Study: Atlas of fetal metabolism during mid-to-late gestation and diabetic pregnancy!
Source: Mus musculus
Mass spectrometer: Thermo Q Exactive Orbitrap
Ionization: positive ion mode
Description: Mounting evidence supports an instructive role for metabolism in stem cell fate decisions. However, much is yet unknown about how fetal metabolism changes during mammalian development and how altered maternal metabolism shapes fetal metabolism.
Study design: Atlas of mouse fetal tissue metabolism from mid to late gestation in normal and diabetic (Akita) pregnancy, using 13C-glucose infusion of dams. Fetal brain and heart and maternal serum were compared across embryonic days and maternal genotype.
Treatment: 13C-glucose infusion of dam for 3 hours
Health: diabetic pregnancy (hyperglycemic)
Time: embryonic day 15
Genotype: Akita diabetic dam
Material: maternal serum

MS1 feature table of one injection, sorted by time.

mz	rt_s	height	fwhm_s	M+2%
167.1537	11	2.8e4	34	-
182.1647	14	3.8e3	17	-
405.2210	18	4.4e3	24	-
212.0689	21	7.3e3	55	-
171.1191	28	6.9e3	21	-
424.3611	28	5.5e3	34	-
201.1477	28	3.8e3	24	-
212.0644	35	1.8e4	34	-
229.1984	35	4.9e3	44	-
138.0909	35	4.1e3	20	-
171.0873	41	1.1e4	75	-
212.1172	41	6.7e3	54	-
231.0497	41	4.9e3	37	-
204.0858	41	4.8e3	58	-
299.2566	41	4.2e3	20	-
157.1694	45	5.2e4	51	-
212.1143	45	1.3e4	17	-
243.1365	45	5.5e3	37	-
218.1015	45	4.6e3	44	-
210.0713	45	4.3e3	54	-
89.0711	48	4.1e3	41	-
382.0388	52	6.9e3	68	-
227.1629	52	4.5e3	65	-
212.1304	55	4.2e4	14	-
188.0912	55	5.3e3	58	-
174.1483	55	5.2e3	24	-
538.0100	55	4.6e3	37	-
212.0521	58	1.5e4	27	-
262.1228	58	6.3e3	61	-
122.0962	62	5.1e3	34	-
239.1279	62	4.6e3	34	-
526.4289	62	4.4e3	24	-
212.1767	65	5.3e4	54	-
424.1841	65	5.4e3	68	-
295.1641	65	5.2e3	44	-
139.0748	65	4.6e3	17	-
129.0907	65	4.3e3	31	-
136.1045	65	4.2e3	51	-
212.0638	69	3.8e4	17	-
171.1371	69	2.4e4	31	-
147.0799	69	5.4e3	65	-
123.1166	69	5.2e3	58	-
239.1479	69	5.1e3	54	-
150.1201	69	4.3e3	58	-
268.1531	69	4.2e3	27	-
212.1267	72	5.4e4	57	-
202.0677	72	7.9e3	51	-
234.1142	72	5.7e3	61	-
278.0829	72	5.2e3	61	-
177.0852	72	5.0e3	48	-
212.0131	79	4.4e4	20	-
288.6872	85	3.7e5	12	-
359.7322	85	3.3e5	12	-
126.0789	88	2.6e5	12	-
338.3404	91	4.3e5	25	-
86.9511	91	4.1e5	19	-
463.7810	91	3.9e5	12	-
92.7323	91	3.1e5	11	-
568.4549	91	3.1e5	12	-
336.5667	91	2.8e5	12	-
589.5643	94	4.6e5	25	-
72.0435	94	4.5e5	30	-
226.2157	94	4.2e5	24	-
141.1268	94	3.8e5	22	-
325.3200	94	2.8e5	22	-
619.6103	96	4.4e5	25	-
438.3773	96	4.3e5	30	-
666.4451	96	4.1e5	16	-
374.2634	96	3.8e5	16	-
323.3045	96	3.8e5	22	-
278.3671	96	3.7e5	13	-
141.1363	96	3.5e5	22	-
189.1115	96	3.3e5	24	-
93.0700	96	3.2e5	16	-
70.8197	96	2.5e5	22	-
97.1004	96	2.5e5	16	-
319.2731	99	4.1e5	11	-
336.2469	99	4.0e5	16	-
171.1241	99	4.0e5	24	-
135.1164	99	3.8e5	27	-
165.1632	99	3.2e5	30	-
175.1476	99	2.4e5	24	-
161.1318	99	2.3e5	30	-
118.0649	102	4.4e5	27	-
121.0636	102	4.0e5	22	-
703.5726	102	3.6e5	25	-
432.2361	102	3.5e5	19	-
172.0727	102	3.3e5	33	-
403.9913	102	3.1e5	16	-
217.1538	104	4.4e5	16	-
163.1475	104	4.4e5	13	-
216.1587	104	4.3e5	33	-
278.3729	104	4.1e5	19	-
507.4873	104	3.8e5	14	-
332.2337	104	3.7e5	19	-
168.1375	104	3.2e5	14	-
279.1581	104	2.6e5	25	-
143.1255	104	2.6e5	22	-
274.0829	107	4.5e5	19	-
510.3532	107	4.5e5	16	-
375.2474	107	4.2e5	19	-
381.2830	107	4.1e5	16	-
426.3563	107	3.1e5	14	-
290.2101	107	2.9e5	11	-
173.1166	110	4.5e5	27	-
281.2118	110	4.5e5	14	-
141.0905	110	4.5e5	16	-
278.1941	110	4.1e5	14	-
272.2573	110	4.1e5	16	-
561.3846	110	3.2e5	19	-
172.1572	110	3.0e5	25	-
262.1640	110	2.9e5	25	-
277.2270	110	2.3e5	14	-
264.2077	112	4.0e5	16	-
224.1634	112	3.5e5	19	-
143.1062	112	2.3e5	22	-
450.1741	115	3.4e5	16	-
111.1166	115	3.3e5	27	-
172.1921	115	2.2e5	17	-
186.1118	118	3.5e5	22	-
285.1318	118	3.4e5	17	-
226.1428	118	2.4e5	31	-
244.1533	121	3.1e5	22	-
302.1586	123	2.3e5	17	-
175.0894	123	1.9e5	140	-
217.1710	126	3.8e5	26	-
146.1170	129	4.3e5	33	-
325.3199	129	2.3e5	39	-
172.1689	129	1.4e5	15	-
202.1064	129	1.3e5	36	-
144.1015	129	1.3e5	36	-
433.3276	129	1.2e5	80	-
217.1586	129	1.1e5	21	-
197.0928	132	4.1e5	36	-
162.1119	132	3.2e5	49	-
313.3198	132	2.8e5	83	-
460.2800	132	2.6e5	15	-
146.0595	132	2.2e5	24	-
172.0962	132	1.8e5	42	-
131.1175	132	1.5e5	24	-
209.1375	132	1.4e5	30	-
156.1014	135	3.7e5	74	-
342.3099	135	2.9e5	85	-
248.1481	135	1.4e5	33	-
198.0819	135	7.7e4	24	-
192.0683	138	4.0e5	52	-
100.0758	138	3.2e5	33	-
218.1378	138	2.8e5	60	-
245.0370	138	1.5e5	15	-
354.1661	138	9.3e4	28	-
214.1541	141	2.9e5	43	-
86.0603	141	2.8e5	37	-
190.0492	141	2.6e5	50	-
218.1743	141	1.6e5	34	-
282.3079	141	1.1e5	15	-
206.0801	141	1.1e5	24	-
207.1220	141	9.7e4	34	-
386.3445	141	9.3e4	65	-
311.2245	141	8.9e4	25	-
207.1413	141	7.7e4	25	-
166.0856	141	6.9e4	31	-
291.1902	141	6.5e4	47	-
162.0577	144	2.0e5	55	-
132.1016	144	1.6e5	37	-
874.7814	144	1.1e5	62	-
194.1169	144	1.0e5	330	-
201.1259	147	1.5e5	19	-
461.3354	147	9.4e4	40	-
251.0475	147	9.1e4	40	-
297.1231	147	8.2e4	15	-
201.1016	147	8.1e4	41	-
262.1288	147	7.7e4	25	-
690.6154	147	7.4e4	12	-
248.1678	147	7.3e4	38	-
784.5771	147	6.8e4	56	-
204.0683	147	5.2e4	62	-
150.0578	150	2.2e5	38	-
246.1690	150	2.1e5	64	-
280.3866	150	1.9e5	19	-
283.4060	150	9.4e4	28	-
216.1224	150	8.9e4	31	-
274.1826	150	8.3e4	28	-
72.0441	150	7.8e4	22	-
234.1327	150	7.1e4	97	-
269.0887	150	6.9e4	38	-
546.3512	150	6.0e4	19	-
192.1844	153	3.4e5	25	-
282.3346	153	2.4e5	12	-
282.3237	153	2.3e5	25	-
280.1416	153	1.7e5	16	-
123.0397	153	1.7e5	22	-
123.0198	153	1.6e5	22	-
230.1389	153	1.4e5	138	-
210.1093	153	1.4e5	52	-
609.3427	153	1.3e5	19	-
123.0582	153	1.2e5	35	-
123.0491	153	8.8e4	12	-
304.2985	153	8.0e4	38	-
124.0966	153	7.7e4	35	-
343.3135	153	6.5e4	50	-
312.3610	153	5.7e4	22	-
105.0335	153	5.4e4	31	-
404.3255	156	3.7e5	22	-
160.0963	156	3.6e5	50	-
282.2312	156	3.3e5	19	-
136.0389	156	2.1e5	28	-
175.0473	156	1.3e5	28	-
124.0522	156	1.1e5	25	-
402.3099	156	8.4e4	19	-
154.0610	156	6.3e4	53	-
299.2973	156	4.7e4	12	-
130.0860	160	2.5e5	35	-
123.0182	160	1.2e5	25	-
123.0912	160	1.2e5	22	-
159.1123	160	1.1e5	47	-
244.9965	160	1.1e5	41	-
153.0853	160	8.8e4	28	-
177.0653	160	6.2e4	25	-
149.1167	160	5.8e4	204	-
154.0493	163	2.8e5	31	-
188.0912	163	2.6e5	59	-
176.1275	163	2.3e5	34	-
434.3361	163	1.4e5	31	-
123.0691	163	1.3e5	28	-
154.0969	163	1.0e5	22	-
130.0648	163	8.4e4	50	-
150.0380	163	6.2e4	31	-
167.0731	163	4.5e4	28	-
307.2578	163	3.0e4	16	-
158.0807	166	4.0e5	61	-
176.0370	166	2.4e5	44	-
380.0853	166	2.1e5	59	-
190.0857	166	1.6e5	34	-
153.0149	166	8.3e4	28	-
153.0721	166	6.3e4	19	-
350.1695	166	3.2e4	16	-
262.0230	169	3.8e5	47	-
116.0705	169	1.3e5	68	-
178.0527	169	1.2e5	56	-
206.0842	169	1.1e5	28	-
153.0443	169	8.8e4	34	-
147.0759	169	6.3e4	22	-
220.1358	169	5.9e4	37	-
160.1075	169	4.5e4	34	-
436.1585	169	3.6e4	22	-
144.0650	172	2.6e5	53	-
142.0858	175	2.4e5	31	-
271.0736	175	1.8e5	37	-
139.0498	175	1.3e5	25	-
231.1330	175	1.2e5	65	-
282.3122	175	8.6e4	50	-
295.3096	175	6.7e4	28	-
297.1432	175	5.6e4	37	-
200.1389	175	4.5e4	31	-
195.0759	175	3.5e4	19	-
166.1068	175	3.2e4	16	-
190.1067	178	3.7e5	150	-
109.0317	178	7.7e4	22	-
85.0650	178	4.7e4	22	-
212.0836	178	4.7e4	44	-
904.5872	178	4.1e4	16	-
236.0721	178	3.6e4	53	-
137.0454	178	2.9e4	15	-
178.0891	178	2.9e4	34	-
199.1686	178	2.6e4	107	-
590.3579	182	3.0e5	22	-
169.0602	182	2.0e5	50	-
168.0650	182	1.9e5	31	-
286.1021	182	1.8e5	38	-
509.2772	182	1.2e5	67	-
212.1025	182	1.1e5	38	-
420.3171	182	7.0e4	444	-
240.1011	182	6.3e4	31	-
518.3376	182	5.4e4	15	-
338.3403	182	4.9e4	31	-
832.5806	182	4.0e4	16	-
756.5512	182	4.0e4	16	-
780.5493	182	3.7e4	12	-
312.1288	182	3.5e4	25	-
165.1129	182	3.0e4	211	-
282.3417	185	1.2e5	18	-
151.0610	185	1.1e5	41	-
125.0707	185	5.9e4	138	-
180.0859	185	5.5e4	95	-
113.0709	185	5.1e4	34	-
384.3286	185	3.2e4	19	-
169.1216	185	3.2e4	95	-
146.9798	185	3.0e4	114	-
282.2296	188	3.2e5	22	-
280.3168	188	1.6e5	15	-
468.1893	188	1.6e5	22	-
280.2149	188	1.2e5	22	-
168.1013	188	1.1e5	41	-
451.1626	188	8.5e4	22	-
282.3171	188	6.0e4	28	-
293.1897	188	4.5e4	22	-
566.5648	188	4.3e4	12	-
352.2443	188	4.1e4	37	-
224.2001	188	4.0e4	22	-
308.2935	188	3.8e4	15	-
210.1845	188	3.6e4	28	-
214.0466	188	3.1e4	31	-
102.0551	188	3.1e4	48	-
71.0850	188	2.3e4	16	-
282.3300	191	4.6e5	25	-
385.3407	191	3.2e5	83	-
282.2215	191	1.7e5	28	-
219.0175	191	1.4e5	47	-
283.1025	191	1.3e5	41	-
280.2784	191	1.3e5	22	-
192.0647	191	1.0e5	47	-
276.1946	191	7.3e4	126	-
280.2070	191	6.5e4	19	-
283.2976	191	6.4e4	38	-
282.3034	191	6.2e4	18	-
406.2113	191	6.1e4	15	-
535.5178	191	5.8e4	16	-
245.1487	191	5.4e4	110	-
299.2973	191	5.3e4	22	-
221.0145	191	5.1e4	37	-
270.2417	191	5.1e4	47	-
357.2370	191	5.0e4	19	-
229.2348	191	4.8e4	38	-
399.3199	191	4.7e4	44	-
340.2944	191	4.1e4	19	-
321.2579	191	3.9e4	13	-
191.1100	191	3.8e4	113	-
196.1689	191	3.8e4	19	-
240.9993	191	3.6e4	41	-
334.2492	191	3.2e4	22	-
224.0909	194	3.4e5	50	-
223.1069	194	1.7e5	41	-
282.4075	194	1.3e5	19	-
400.2424	194	8.9e4	132	-
176.0911	194	7.6e4	107	-
330.1686	194	4.6e4	107	-
128.0703	194	4.5e4	63	-
244.0362	194	3.9e4	22	-
329.0035	194	3.7e4	227	-
246.0729	194	3.7e4	28	-
377.1440	194	3.6e4	40	-
236.0441	194	3.4e4	34	-
546.3506	194	3.4e4	28	-
189.1128	194	3.1e4	139	-
140.0701	194	2.9e4	44	-
266.1952	194	2.7e4	31	-
134.0808	197	1.0e5	34	-
228.0621	197	5.6e4	25	-
327.0066	197	3.9e4	101	-
325.2472	197	3.9e4	31	-
378.0697	197	3.9e4	50	-
201.2035	197	3.7e4	13	-
441.1498	197	3.5e4	13	-
247.1280	197	2.7e4	22	-
150.1120	200	2.2e5	41	-
242.0989	200	9.0e4	41	-
88.0760	200	7.3e4	41	-
245.1123	200	4.8e4	32	-
234.1497	200	3.4e4	39	-
208.1899	200	3.0e4	206	-
160.0751	200	2.8e4	22	-
257.1121	203	6.8e4	32	-
309.1431	203	5.2e4	38	-
228.2677	203	3.9e4	45	-
136.0753	203	3.9e4	54	-
113.0345	203	3.3e4	41	-
230.1014	203	2.4e4	29	-
115.0753	203	2.1e4	19	-
217.1175	206	1.7e5	57	-
144.9817	206	6.4e4	138	-
415.2970	206	5.4e4	22	-
348.2235	206	3.6e4	12	-
345.2046	206	2.7e4	12	-
100.1120	206	2.1e4	89	-
332.1839	206	1.9e4	42	-
354.2834	206	1.7e4	19	-
261.0278	210	1.1e5	50	-
151.0861	210	8.6e4	22	-
248.0690	210	7.9e4	19	-
253.2628	210	7.3e4	41	-
251.0765	210	6.0e4	25	-
268.1030	210	5.0e4	35	-
217.0812	210	3.7e4	73	-
88.0218	210	3.0e4	22	-
317.0983	210	3.0e4	38	-
182.0806	210	2.5e4	26	-
227.1016	210	2.3e4	60	-
413.3354	210	2.1e4	22	-
239.1380	213	4.1e5	135	-
258.1074	213	1.8e5	39	-
257.9797	213	8.6e4	19	-
156.0415	213	6.0e4	16	-
313.1743	213	4.9e4	113	-
215.1744	213	3.0e4	13	-
620.3144	213	3.0e4	13	-
245.0259	213	2.8e4	16	-
340.1012	213	2.6e4	42	-
184.0961	213	2.5e4	45	-
253.0243	213	2.3e4	13	-
273.9536	213	2.0e4	13	-
